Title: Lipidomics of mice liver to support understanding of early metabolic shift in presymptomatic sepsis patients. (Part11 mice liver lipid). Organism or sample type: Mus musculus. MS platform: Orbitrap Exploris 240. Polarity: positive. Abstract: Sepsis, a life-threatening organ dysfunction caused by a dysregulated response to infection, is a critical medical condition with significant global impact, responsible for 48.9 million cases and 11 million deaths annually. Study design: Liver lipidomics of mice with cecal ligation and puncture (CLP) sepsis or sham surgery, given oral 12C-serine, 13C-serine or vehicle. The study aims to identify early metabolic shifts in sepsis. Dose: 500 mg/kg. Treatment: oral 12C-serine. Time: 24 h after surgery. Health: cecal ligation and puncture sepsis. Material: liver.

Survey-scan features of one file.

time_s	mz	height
799	779.128	6.5e5
799	779.019	6.3e5
799	795.257	6.2e5
799	780.576	5.7e5
799	826.736	5.7e5
799	828.733	5.6e5
799	800.036	5.6e5
799	808.039	5.5e5
799	846.998	5.2e5
799	1183.875	5.2e5
799	808.476	5.1e5
799	806.716	5.1e5
799	771.013	4.9e5
799	759.672	4.9e5
799	767.787	4.8e5
799	777.460	4.8e5
799	764.453	4.8e5
799	783.910	4.7e5
799	758.115	4.6e5
799	769.346	4.5e5
799	800.143	4.5e5
799	778.911	4.5e5
799	801.707	4.5e5
799	783.691	4.5e5
799	852.499	4.3e5
799	861.509	4.3e5
799	787.026	4.3e5
799	808.719	4.2e5
799	803.093	4.2e5
799	766.010	4.1e5
799	793.803	4.1e5
799	790.363	4.0e5
799	832.114	4.0e5
799	1184.126	4.0e5
799	815.596	3.9e5
799	782.467	3.9e5
799	772.195	3.8e5
799	1140.342	3.8e5
799	852.126	3.8e5
799	809.597	3.5e5
799	754.556	3.4e5
799	772.789	3.4e5
799	759.451	3.1e5
799	762.784	2.9e5
799	835.740	2.8e5
799	762.674	2.8e5
799	811.486	2.7e5
799	938.897	2.6e5
799	864.888	2.5e5
800	767.566	6.5e5
800	746.554	6.3e5
800	795.840	6.1e5
800	775.691	5.2e5
800	788.801	5.0e5
800	791.917	5.0e5
800	772.461	4.9e5
800	950.703	4.8e5
800	834.117	4.7e5
800	810.472	4.5e5
800	797.030	4.4e5
800	962.315	4.4e5
800	761.228	4.3e5
800	796.919	4.3e5
800	785.465	4.3e5
800	791.802	4.2e5
800	888.652	4.2e5
800	814.486	4.2e5
800	774.014	4.0e5
800	774.127	4.0e5
800	837.739	4.0e5
800	788.691	4.0e5
800	813.042	3.8e5
800	767.677	3.8e5
800	1198.383	3.7e5
800	855.628	3.7e5
800	822.715	3.1e5
800	828.483	3.1e5
800	877.644	3.1e5
800	1053.281	3.0e5
800	769.123	2.8e5
800	736.879	2.8e5
800	1023.751	2.6e5
800	995.239	2.5e5
800	950.501	2.3e5
800	610.540	1.2e6
800	605.585	5.7e5
800	814.595	5.3e5
800	775.572	5.3e5
800	846.623	5.2e5
800	626.514	5.1e5
800	804.928	4.9e5
800	861.631	4.9e5
800	835.871	4.8e5
800	843.245	4.6e5
800	974.125	4.3e5
800	644.598	3.8e5
800	962.115	3.7e5
800	809.708	3.4e5
800	962.517	3.3e5
800	973.721	3.1e5
800	1212.895	3.1e5
800	798.368	2.9e5
800	756.339	2.9e5
800	825.941	2.9e5
800	841.244	2.9e5
800	815.728	2.8e5
800	749.554	2.8e5
800	842.617	2.7e5
800	1038.768	2.6e5
800	748.051	2.3e5
801	817.604	7.0e5
801	793.473	4.8e5
801	806.481	4.4e5
801	792.028	4.3e5
801	803.370	3.9e5
801	848.512	3.4e5
801	1213.148	3.2e5
801	1227.408	3.0e5
801	837.494	2.5e5
801	754.446	2.4e5
801	1082.301	2.4e5
802	565.567	9.1e5
802	638.656	7.8e5
802	568.567	6.2e5
802	784.580	6.0e5
802	985.731	5.7e5
802	824.278	4.4e5
802	603.496	3.9e5
802	788.472	3.9e5
802	1198.636	3.8e5
802	1227.656	3.6e5
802	590.549	3.5e5
802	985.531	3.1e5
802	801.479	2.7e5
802	985.332	2.7e5
802	996.940	2.6e5
802	587.549	2.2e5
802	772.584	8.8e5
802	997.141	4.8e5
802	1009.151	3.9e5
802	834.287	2.9e5
802	778.578	2.8e5
802	1242.418	2.2e5
802	927.490	2.1e5
802	214.918	1.9e5
802	1241.666	1.8e5
802	783.803	1.8e5
803	802.633	7.4e5
803	1008.748	5.1e5
803	840.651	5.1e5
803	1008.950	3.6e5
803	733.980	3.4e5
803	790.138	3.0e5
803	1256.678	2.7e5
803	843.963	2.2e5
803	1008.547	2.0e5
803	1257.182	1.9e5
803	853.136	1.8e5
803	1111.072	1.7e5
804	683.501	8.6e5
804	780.591	6.1e5
804	748.621	5.1e5
804	690.603	4.5e5
804	1020.357	3.5e5
804	1270.939	3.2e5
804	997.543	2.8e5
804	806.378	1.7e5
804	1271.438	1.6e5
804	795.429	1.4e5
804	804.592	9.2e5
804	1020.557	3.6e5
804	853.301	3.3e5
804	1032.369	3.2e5
804	872.818	2.7e5
804	1256.429	2.5e5
804	704.619	2.5e5
804	614.551	2.5e5
804	1285.448	2.4e5
804	1031.765	2.3e5
804	742.271	2.2e5
804	1009.351	2.2e5
804	1020.960	2.1e5
804	725.831	2.0e5
804	820.607	2.0e5
804	742.557	1.8e5
804	863.480	1.6e5
804	984.721	1.5e5
804	1270.687	1.5e5
804	864.523	1.5e5
804	993.744	1.5e5
804	762.457	1.3e5
805	1032.166	4.1e5
805	1020.760	3.1e5
805	843.796	3.0e5
805	1031.966	3.0e5
805	1285.700	2.6e5
805	862.637	2.6e5
805	853.470	2.6e5
805	1032.569	2.5e5
805	758.853	2.3e5
